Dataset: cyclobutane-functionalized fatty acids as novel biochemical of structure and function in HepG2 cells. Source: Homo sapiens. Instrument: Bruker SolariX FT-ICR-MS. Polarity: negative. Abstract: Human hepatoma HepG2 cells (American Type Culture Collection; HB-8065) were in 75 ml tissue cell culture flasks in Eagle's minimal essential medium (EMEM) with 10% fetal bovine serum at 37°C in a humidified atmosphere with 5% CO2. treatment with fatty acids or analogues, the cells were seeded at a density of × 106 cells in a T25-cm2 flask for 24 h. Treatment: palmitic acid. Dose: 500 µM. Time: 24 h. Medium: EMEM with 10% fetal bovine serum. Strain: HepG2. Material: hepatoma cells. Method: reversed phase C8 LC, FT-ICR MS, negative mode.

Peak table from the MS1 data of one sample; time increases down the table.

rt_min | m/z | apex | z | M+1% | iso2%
44.33 | 764.506 | 8.1e4 | - | - | -
44.34 | 767.525 | 1.1e5 | - | - | -
44.39 | 739.494 | 9.6e4 | - | - | -
44.39 | 804.547 | 9.6e4 | - | - | -
44.43 | 716.509 | 8.2e4 | - | - | -
44.46 | 671.069 | 1.3e5 | - | - | -
44.52 | 870.524 | 9.1e4 | - | - | -
44.52 | 258.858 | 6.6e4 | - | - | -
44.58 | 793.516 | 1.1e5 | - | - | -
44.60 | 764.506 | 1.2e5 | - | - | -
44.60 | 688.478 | 7.4e4 | - | - | -
44.61 | 806.573 | 9.8e4 | - | - | -
44.72 | 742.523 | 1.2e5 | - | - | -
44.73 | 258.858 | 5.5e4 | - | - | -
44.76 | 804.548 | 1.3e5 | - | - | -
44.84 | 793.516 | 8.3e4 | - | - | -
44.87 | 854.570 | 1.1e5 | - | - | -
44.91 | 1402.913 | 8.7e4 | - | - | -
44.94 | 858.656 | 1.2e5 | - | - | -
44.99 | 870.524 | 1.3e5 | - | - | -
45.09 | 671.069 | 1.1e5 | - | - | -
45.21 | 742.524 | 1.3e5 | - | - | -
45.21 | 793.515 | 1.0e5 | - | - | -
45.31 | 793.516 | 1.1e5 | - | - | -
45.42 | 854.570 | 1.1e5 | - | - | -
45.43 | 858.657 | 1.3e5 | - | - | -
45.43 | 716.509 | 1.2e5 | - | - | -
45.43 | 819.529 | 9.1e4 | - | - | -
45.46 | 764.505 | 9.4e4 | - | - | -
45.55 | 870.525 | 1.1e5 | - | - | -
45.58 | 827.084 | 1.1e5 | - | - | -
45.67 | 764.507 | 6.3e4 | - | - | -
45.70 | 858.657 | 1.2e5 | - | - | -
45.75 | 715.496 | 9.5e4 | - | - | -
45.75 | 671.068 | 8.3e4 | - | - | -
45.78 | 1452.934 | 1.3e5 | - | - | -
45.79 | 827.084 | 9.5e4 | - | - | -
45.81 | 743.526 | 7.2e4 | - | - | -
45.84 | 716.509 | 9.2e4 | - | - | -
45.91 | 718.525 | 7.4e4 | - | - | -
45.96 | 819.531 | 8.8e4 | - | - | -
46.00 | 804.547 | 1.1e5 | - | - | -
46.03 | 870.525 | 1.0e5 | - | - | -
46.06 | 716.509 | 7.9e4 | - | - | -
46.08 | 767.525 | 1.0e5 | - | - | -
46.09 | 750.513 | 8.0e4 | - | - | -
46.11 | 768.538 | 1.3e5 | - | - | -
46.12 | 855.573 | 8.3e4 | - | - | -
46.19 | 671.069 | 1.1e5 | - | - | -
46.22 | 716.508 | 9.0e4 | - | - | -
46.31 | 858.655 | 1.1e5 | - | - | -
46.40 | 738.492 | 1.2e5 | - | - | -
46.42 | 688.479 | 8.0e4 | - | - | -
46.43 | 804.546 | 1.2e5 | - | - | -
46.46 | 258.859 | 6.3e4 | - | - | -
46.49 | 854.569 | 1.2e5 | - | - | -
46.49 | 649.762 | 7.8e4 | - | - | -
46.55 | 671.069 | 1.1e5 | - | - | -
46.60 | 858.656 | 1.1e5 | - | - | -
46.63 | 845.515 | 8.9e4 | - | - | -
46.64 | 827.084 | 1.0e5 | - | - | -
46.76 | 778.533 | 1.3e5 | - | - | -
46.76 | 981.100 | 1.1e5 | - | - | -
46.78 | 671.069 | 8.7e4 | - | - | -
46.81 | 767.525 | 6.9e4 | - | - | -
46.94 | 858.656 | 1.2e5 | - | - | -
47.02 | 716.509 | 8.4e4 | - | - | -
47.03 | 827.084 | 1.3e5 | - | - | -
47.24 | 743.526 | 8.8e4 | - | - | -
47.24 | 778.532 | 8.4e4 | - | - | -
47.31 | 671.068 | 9.4e4 | - | - | -
47.39 | 870.525 | 7.7e4 | - | - | -
47.55 | 716.508 | 8.7e4 | - | - | -
47.60 | 718.524 | 7.8e4 | - | - | -
47.66 | 858.656 | 1.3e5 | - | - | -
47.75 | 854.570 | 1.1e5 | - | - | -
47.78 | 714.493 | 1.3e5 | - | - | -
47.91 | 778.533 | 1.2e5 | - | - | -
47.91 | 830.562 | 9.7e4 | - | - | -
47.93 | 1739.303 | 8.4e4 | - | - | -
47.94 | 804.548 | 1.2e5 | - | - | -
47.99 | 981.099 | 9.4e4 | - | - | -
48.03 | 858.657 | 9.9e4 | - | - | -
48.05 | 714.493 | 1.3e5 | - | - | -
48.12 | 870.524 | 9.5e4 | - | - | -
48.18 | 793.516 | 1.1e5 | - | - | -
48.21 | 1425.918 | 1.3e5 | - | - | -
48.22 | 804.548 | 1.0e5 | - | - | -
48.27 | 688.478 | 8.6e4 | - | - | -
48.34 | 854.569 | 1.3e5 | - | - | -
48.37 | 844.511 | 1.1e5 | - | - | -
48.48 | 776.507 | 6.4e4 | - | - | -
48.51 | 717.511 | 6.4e4 | - | - | -
48.55 | 768.538 | 8.7e4 | - | - | -
48.67 | 827.084 | 1.1e5 | - | - | -
48.76 | 1399.905 | 1.3e5 | - | - | -
48.84 | 804.547 | 1.1e5 | - | - | -
49.00 | 804.548 | 1.2e5 | - | - | -
49.00 | 827.086 | 1.1e5 | - | - | -
49.06 | 738.492 | 6.7e4 | - | - | -
